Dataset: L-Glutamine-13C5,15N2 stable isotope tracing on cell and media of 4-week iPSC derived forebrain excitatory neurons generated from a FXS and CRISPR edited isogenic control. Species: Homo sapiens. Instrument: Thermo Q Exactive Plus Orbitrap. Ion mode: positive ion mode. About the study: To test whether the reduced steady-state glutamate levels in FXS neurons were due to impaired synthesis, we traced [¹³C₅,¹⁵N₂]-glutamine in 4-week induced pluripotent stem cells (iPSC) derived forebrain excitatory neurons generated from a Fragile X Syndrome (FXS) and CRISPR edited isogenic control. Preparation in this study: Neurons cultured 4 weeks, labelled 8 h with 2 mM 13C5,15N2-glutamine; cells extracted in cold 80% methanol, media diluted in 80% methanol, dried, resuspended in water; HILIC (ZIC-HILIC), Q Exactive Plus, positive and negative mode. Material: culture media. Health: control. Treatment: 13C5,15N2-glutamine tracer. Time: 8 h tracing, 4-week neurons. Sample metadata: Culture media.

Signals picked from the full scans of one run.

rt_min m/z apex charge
15.27 177.127 3.6e4 -
15.27 99.100 3.6e4 -
15.27 168.113 3.3e4 -
15.27 268.212 3.1e4 -
15.27 106.052 2.8e4 -
15.29 225.196 3.6e4 -
15.29 198.128 3.5e4 -
15.29 96.958 3.4e4 -
15.32 254.175 4.8e4 -
15.32 253.216 3.1e4 -
15.32 179.118 2.8e4 -
15.34 179.092 4.5e4 -
15.34 274.994 3.9e4 -
15.34 158.986 3.4e4 -
15.34 326.280 3.4e4 -
15.34 392.287 3.0e4 -
15.37 162.929 5.9e4 -
15.37 375.937 5.7e4 -
15.37 105.070 4.3e4 -
15.37 159.157 3.3e4 -
15.39 164.070 3.2e4 -
15.39 164.093 3.2e4 -
15.39 144.077 3.1e4 -
15.44 389.345 4.9e4 -
15.44 196.126 4.7e4 -
15.44 121.101 3.5e4 -
15.46 175.098 4.0e4 -
15.46 273.960 3.9e4 -
15.46 232.169 3.4e4 -
15.49 221.017 6.6e4 -
15.49 206.067 6.4e4 -
15.49 198.001 4.2e4 -
15.49 227.164 3.9e4 -
15.51 182.024 4.9e4 -
15.54 297.960 8.7e4 -
15.54 351.937 5.2e4 -
15.54 84.064 4.3e4 -
15.54 174.149 3.8e4 -
15.54 286.310 3.4e4 -
15.54 199.133 3.2e4 -
15.56 99.067 3.5e4 -
15.56 76.040 3.0e4 -
15.59 139.018 6.1e5 -
15.59 75.094 6.0e4 -
15.59 133.101 5.2e4 -
15.59 183.102 4.6e4 -
15.59 219.989 4.4e4 -
15.59 143.118 4.0e4 -
15.59 429.278 4.0e4 -
15.59 199.015 2.9e4 -
15.59 105.074 2.9e4 -
15.59 126.103 2.7e4 -
15.61 144.982 8.3e5 -
15.61 159.162 6.9e4 -
15.61 151.035 5.5e4 -
15.61 192.138 4.2e4 -
15.61 202.886 4.1e4 -
15.61 438.841 3.7e4 -
15.63 107.086 4.1e4 -
15.63 185.129 3.6e4 -
15.63 147.068 3.5e4 -
15.63 196.126 3.4e4 -
15.66 454.870 4.9e4 -
15.68 452.880 4.7e4 -
15.68 142.142 4.4e4 -
15.68 202.144 3.5e4 -
15.68 217.191 3.3e4 -
15.68 185.117 3.2e4 -
15.71 141.091 4.6e4 -
15.71 119.090 4.1e4 -
15.71 212.033 3.5e4 -
15.73 209.190 3.8e4 -
15.76 108.045 6.2e4 -
15.76 211.097 5.8e4 -
15.76 166.123 5.3e4 -
15.76 214.180 3.7e4 -
15.78 159.169 4.2e5 -
15.78 203.956 7.5e4 -
15.78 188.129 7.2e4 -
15.78 127.123 5.3e4 -
15.78 185.165 4.8e4 -
15.78 206.190 4.6e4 -
15.78 200.201 4.5e4 -
15.78 173.092 4.5e4 -
15.78 326.280 4.3e4 -
15.78 180.138 4.1e4 -
15.78 151.112 3.4e4 -
15.78 177.128 3.2e4 -
15.80 324.217 1.1e5 -
15.80 232.170 4.7e4 -
15.80 269.247 4.3e4 -
15.80 145.170 4.0e4 -
15.83 129.055 6.8e4 -
15.83 139.075 4.1e4 -
15.83 201.160 4.1e4 -
15.83 140.959 3.5e4 -
15.83 220.170 3.4e4 -
15.85 168.102 6.1e4 -
15.85 313.176 4.9e4 -
15.85 197.154 4.6e4 -
15.85 137.107 4.4e4 -
15.85 268.212 4.1e4 -
15.85 200.165 3.8e4 -
15.88 339.264 2.6e5 -
15.88 142.061 3.1e4 -
15.90 164.930 5.1e5 -
15.90 120.973 2.0e5 -
15.90 374.903 1.2e5 -
15.90 160.965 4.4e4 -
15.90 230.175 3.8e4 -
15.92 195.138 5.9e4 -
15.92 284.889 4.6e4 -
15.92 71.069 4.5e4 -
15.92 125.096 3.8e4 -
15.95 83.061 7.3e5 -
15.95 400.244 6.0e4 -
15.95 105.034 5.9e4 -
15.95 240.143 5.7e4 -
15.95 238.180 5.6e4 -
15.95 178.098 5.0e4 -
15.97 219.983 7.0e4 -
15.97 188.942 6.0e4 -
15.97 212.212 5.2e4 -
15.97 139.098 4.9e4 -
15.97 133.105 4.7e4 -
15.97 227.201 4.4e4 -
15.97 304.882 4.3e4 -
15.97 127.062 4.2e4 -
15.97 116.082 4.0e4 -
15.97 76.040 3.7e4 -
15.97 159.077 3.7e4 -
16.00 244.903 7.7e4 -
16.00 119.040 6.1e4 -
16.00 83.050 5.1e4 -
16.00 135.081 5.1e4 -
16.00 215.158 4.8e4 -
16.00 186.124 4.8e4 -
16.00 212.033 4.2e4 -
16.00 133.076 4.0e4 -
16.00 350.867 3.8e4 -
16.02 127.050 6.9e4 -
16.02 340.268 5.9e4 -
16.02 99.067 5.7e4 -
16.02 164.107 5.1e4 -
16.02 135.117 4.7e4 -
16.02 362.898 4.5e4 -
16.04 115.051 5.5e4 -
16.04 178.086 5.4e4 -
16.04 264.889 5.3e4 -
16.04 213.149 5.0e4 -
16.04 175.098 4.7e4 -
16.04 145.934 4.1e4 -
16.04 226.180 3.8e4 -
16.04 200.237 3.6e4 -
16.07 373.322 5.0e4 -
16.07 105.070 3.8e4 -
16.09 117.091 5.2e4 -
16.09 72.084 5.2e4 -
16.09 328.885 4.6e4 -
16.12 88.074 4.6e4 -
16.12 216.123 4.4e4 -
16.12 182.118 4.4e4 -
16.12 192.102 4.4e4 -
16.14 242.879 5.7e4 -
16.14 214.253 4.9e4 -
16.14 212.128 3.9e4 -
16.17 186.944 3.5e5 -
16.17 143.040 2.7e5 -
16.17 226.937 2.1e5 -
16.17 296.926 1.0e5 -
16.17 133.097 9.2e4 -
16.17 383.217 5.0e4 -
16.17 194.154 4.8e4 -
16.17 107.086 4.0e4 -
16.19 136.950 8.5e4 -
16.19 150.027 5.7e4 -
16.19 212.212 5.6e4 -
16.19 221.074 5.3e4 -
16.19 201.160 4.8e4 -
16.19 400.857 3.9e4 -
16.19 240.143 3.3e4 -
16.21 144.928 5.0e5 -
16.21 74.095 8.4e4 -
16.21 218.949 7.2e4 -
16.21 453.343 5.9e4 -
16.21 200.128 5.1e4 -
16.21 79.042 4.6e4 -
16.21 268.212 3.5e4 -
16.21 137.065 3.4e4 -
16.24 292.908 1.4e5 -
16.24 204.923 1.2e5 -
16.24 234.185 7.7e4 -
16.24 308.886 6.6e4 -
16.24 195.088 6.2e4 -
16.24 297.242 4.9e4 -
16.24 389.345 4.8e4 -
16.24 150.055 3.9e4 -
16.26 104.107 5.2e5 -
16.26 186.912 2.4e5 -
16.26 226.904 2.4e5 -
